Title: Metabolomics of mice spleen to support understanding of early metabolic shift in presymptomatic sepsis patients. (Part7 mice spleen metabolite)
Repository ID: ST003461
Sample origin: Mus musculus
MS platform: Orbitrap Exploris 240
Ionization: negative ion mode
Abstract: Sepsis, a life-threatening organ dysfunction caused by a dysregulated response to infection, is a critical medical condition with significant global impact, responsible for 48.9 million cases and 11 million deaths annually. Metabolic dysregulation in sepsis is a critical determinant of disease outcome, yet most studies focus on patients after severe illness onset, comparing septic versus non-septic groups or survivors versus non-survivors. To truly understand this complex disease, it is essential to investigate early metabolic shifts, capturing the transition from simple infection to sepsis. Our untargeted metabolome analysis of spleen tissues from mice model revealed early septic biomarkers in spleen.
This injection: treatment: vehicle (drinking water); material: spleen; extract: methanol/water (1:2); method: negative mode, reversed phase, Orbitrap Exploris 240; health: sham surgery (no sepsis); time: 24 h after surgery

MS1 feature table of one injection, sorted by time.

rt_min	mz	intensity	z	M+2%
5.80	306.992	2.6e5	-	-
5.80	560.114	2.5e5	-	-
5.80	271.015	2.4e5	-	-
5.80	437.215	2.0e5	-	-
5.80	88.040	1.3e5	-	-
5.80	350.172	1.3e5	-	-
5.80	308.000	1.3e5	-	-
5.80	583.150	1.1e5	-	-
5.80	343.976	1.0e5	-	-
5.80	317.020	9.3e4	-	-
5.80	308.988	8.9e4	-	-
5.80	342.968	7.8e4	-	-
5.80	358.071	7.4e4	-	-
5.80	281.099	7.2e4	-	-
5.80	345.973	7.0e4	-	-
5.80	383.011	6.7e4	-	-
5.80	344.965	5.6e4	-	-
5.80	318.029	4.6e4	-	-
5.81	335.034	2.0e5	-	-
5.81	334.026	1.8e5	-	-
5.81	325.005	1.6e5	-	-
5.81	570.142	1.6e5	-	-
5.81	377.183	1.4e5	-	-
5.81	331.141	1.1e5	-	-
5.81	303.096	1.1e5	-	-
5.81	471.225	1.1e5	-	-
5.81	378.036	9.4e4	-	-
5.81	323.997	8.9e4	-	-
5.81	351.078	8.8e4	-	-
5.81	337.034	8.1e4	-	-
5.81	480.964	7.0e4	-	-
5.81	448.019	6.6e4	-	-
5.81	382.980	5.1e4	-	-
5.81	393.009	5.1e4	-	-
5.81	403.021	5.0e4	-	-
5.81	363.968	5.0e4	-	-
5.81	376.037	4.5e4	-	-
5.82	382.101	2.7e5	-	-
5.82	374.981	1.8e5	-	-
5.82	204.124	1.4e5	-	-
5.82	392.035	1.4e5	-	-
5.82	382.006	1.0e5	-	-
5.82	386.205	9.0e4	-	-
5.82	925.531	8.8e4	2	-
5.82	318.115	6.5e4	-	-
5.82	316.151	5.7e4	-	-
5.82	398.183	5.7e4	-	-
5.82	371.977	4.7e4	-	-
5.83	286.177	1.6e5	-	-
5.83	402.178	1.1e5	-	-
5.83	226.120	5.0e4	-	-
5.84	332.031	2.7e5	-	-
5.84	322.003	1.6e5	-	-
5.84	320.010	7.8e4	-	-
5.84	917.031	5.5e4	2	-
5.85	366.016	4.2e5	1	-
5.85	355.987	2.6e5	-	-
5.85	227.104	2.2e5	-	-
5.85	859.417	1.8e5	-	-
5.85	130.087	1.6e5	-	-
5.85	476.136	1.1e5	-	-
5.85	357.984	9.6e4	-	-
5.85	321.018	9.4e4	-	-
5.85	347.955	8.8e4	-	-
5.85	526.130	6.0e4	-	-
5.85	816.913	5.2e4	-	-
5.86	300.041	4.0e5	-	-
5.86	326.998	3.1e5	-	-
5.86	269.112	2.7e5	-	-
5.86	290.013	2.3e5	-	-
5.86	202.122	2.3e5	-	-
5.86	342.052	2.1e5	-	-
5.86	344.051	2.0e5	-	-
5.86	328.995	2.0e5	-	-
5.86	317.094	1.8e5	-	-
5.86	157.135	1.7e5	-	-
5.86	490.150	1.5e5	-	-
5.86	284.047	1.3e5	-	-
5.86	293.018	1.3e5	-	-
5.86	500.178	1.3e5	-	-
5.86	359.024	1.2e5	-	-
5.86	318.149	1.2e5	-	-
5.86	348.995	1.2e5	-	-
5.86	414.034	1.1e5	-	-
5.86	329.983	9.8e4	-	-
5.86	315.117	9.0e4	-	-
5.86	337.100	8.9e4	-	-
5.86	486.293	7.4e4	-	-
5.86	404.006	6.6e4	-	-
5.86	227.121	6.3e4	-	-
5.86	305.045	6.3e4	-	-
5.86	350.003	6.2e4	-	-
5.86	458.980	6.0e4	-	-
5.86	292.010	5.8e4	-	-
5.86	203.087	5.8e4	-	-
5.86	342.167	5.4e4	-	-
5.86	371.230	4.9e4	-	-
5.86	237.101	4.7e4	-	-
5.87	486.179	3.7e5	-	-
5.87	433.267	3.5e5	-	-
